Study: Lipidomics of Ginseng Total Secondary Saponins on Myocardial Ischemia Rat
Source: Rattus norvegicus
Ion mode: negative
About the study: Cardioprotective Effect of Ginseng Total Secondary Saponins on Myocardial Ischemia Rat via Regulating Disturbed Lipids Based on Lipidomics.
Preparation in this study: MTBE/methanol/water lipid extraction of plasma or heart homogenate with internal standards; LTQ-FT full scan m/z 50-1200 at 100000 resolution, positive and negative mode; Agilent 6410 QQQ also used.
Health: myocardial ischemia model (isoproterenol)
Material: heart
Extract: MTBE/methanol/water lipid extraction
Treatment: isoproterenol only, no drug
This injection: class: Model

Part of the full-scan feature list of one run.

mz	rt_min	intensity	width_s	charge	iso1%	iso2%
548.296	9.23	1.2e5	7	1	28	4
853.576	9.23	4.6e4	15	1	48	11
740.492	9.23	4.0e4	18	1	36	12
556.340	9.23	2.2e4	6	1	29	-
713.473	9.23	2.1e4	28	1	36	-
506.324	9.23	1.2e4	6	-	-	-
826.557	9.24	2.6e4	16	1	55	35
616.283	9.24	2.2e4	10	1	28	-
932.598	9.28	1.0e5	7	1	50	14
954.580	9.30	2.4e4	7	1	54	-
594.377	9.30	2.0e4	7	1	38	-
451.282	9.32	3.4e5	4	1	23	-
903.572	9.32	1.5e5	5	1	50	14
519.270	9.32	9.3e4	8	1	23	-
925.554	9.32	3.9e4	5	1	48	13
587.257	9.33	1.9e4	8	1	30	-
556.341	9.35	2.1e4	7	1	28	-
506.326	9.39	1.9e4	7	1	19	-
667.533	9.57	1.3e4	4	-	-	-
582.379	9.59	1.9e4	7	1	33	-
494.326	9.68	1.3e4	8	1	28	-
719.564	9.79	1.3e4	4	1	55	-
758.403	10.32	1.9e4	7	1	50	-
775.393	10.32	1.5e4	7	-	-	-
712.397	10.32	1.4e4	5	1	45	-
776.413	10.35	1.6e4	9	1	37	-
853.578	10.43	3.9e4	5	1	44	13
723.595	10.45	1.8e5	3	1	46	-
740.493	10.45	6.4e4	5	1	34	8
713.474	10.45	3.2e4	5	1	34	36
826.559	10.45	2.9e4	5	1	49	31
799.429	10.48	1.9e4	8	1	49	-
760.418	10.50	1.4e5	8	1	46	11
714.413	10.50	6.6e4	9	1	48	11
750.390	10.50	5.9e4	5	1	46	28
828.406	10.50	2.9e4	5	1	44	12
777.408	10.50	2.7e4	5	1	47	-
812.410	10.57	2.2e4	8	1	48	-
744.421	10.59	4.5e6	5	1	45	10
698.417	10.59	1.1e6	5	1	42	10
734.393	10.59	1.8e5	7	1	44	33
761.412	10.59	6.4e4	6	1	49	11
783.434	10.59	4.2e4	6	1	56	13
508.282	10.59	2.9e4	5	1	20	-
713.474	10.59	1.3e4	5	1	32	-
745.442	10.59	1.3e4	5	-	-	-
723.503	10.73	3.2e4	4	1	41	8
923.507	10.82	3.3e5	12	1	47	14
461.753	10.82	1.4e4	11	2	45	-
945.489	10.84	4.7e4	11	1	51	-
1013.478	10.84	1.4e4	12	1	53	18
923.481	10.88	1.2e4	15	1	61	22
925.524	11.17	3.3e4	9	1	47	16
861.470	11.17	1.5e4	10	1	47	-
723.503	11.22	2.4e4	7	1	42	-
836.588	11.22	2.0e4	62	1	58	-
911.486	11.28	3.2e4	9	1	50	12
923.506	11.30	3.6e5	8	1	50	12
945.488	11.30	4.2e4	7	1	52	8
461.753	11.30	1.5e4	8	2	48	-
1013.478	11.30	1.4e4	5	1	43	-
837.470	11.32	2.9e4	7	1	36	-
865.507	11.37	2.6e4	4	-	-	-
887.486	11.37	2.5e4	17	1	56	-
866.509	11.39	2.5e4	5	-	-	-
863.483	11.41	1.9e6	17	1	47	11
431.742	11.41	5.8e4	19	2	53	-
953.454	11.41	3.1e4	22	1	47	16
431.747	11.41	1.6e4	15	2	43	-
885.466	11.43	1.6e5	19	1	45	9
841.502	11.50	2.6e4	7	1	57	19
817.503	11.53	4.9e4	7	1	52	15
564.345	11.57	3.5e4	5	1	25	-
849.468	11.59	8.9e4	11	1	46	12
639.411	11.59	3.3e4	4	1	43	-
889.500	11.59	2.9e4	10	1	51	15
867.518	11.63	2.2e4	5	1	48	13
925.523	11.64	3.3e4	7	1	55	13
740.493	11.70	1.1e5	5	1	35	8
713.474	11.70	9.9e4	5	1	36	31
826.558	11.70	9.9e4	14	1	45	25
853.577	11.70	9.6e4	5	1	43	13
966.662	11.70	1.5e4	14	1	56	-
769.503	11.72	5.4e4	9	1	49	-
939.642	11.72	2.7e4	12	1	52	27
940.705	11.72	2.4e4	9	-	-	-
723.503	11.72	2.0e4	14	-	-	-
817.503	11.73	2.4e4	6	1	45	-
836.586	11.73	2.2e4	12	1	48	16
922.560	11.73	2.1e4	4	1	54	15
1021.443	11.73	1.2e4	29	1	46	-
863.483	11.75	1.0e6	5	1	44	-
869.533	11.75	1.0e5	5	1	58	16
887.483	11.75	6.3e4	5	1	49	4
575.357	11.75	5.6e4	5	1	28	-
843.518	11.75	4.9e4	5	1	57	-
857.518	11.75	4.7e4	4	1	48	12
943.701	11.75	4.2e4	5	1	66	-
839.484	11.75	3.8e4	4	1	52	12
793.503	11.75	3.1e4	6	1	58	-
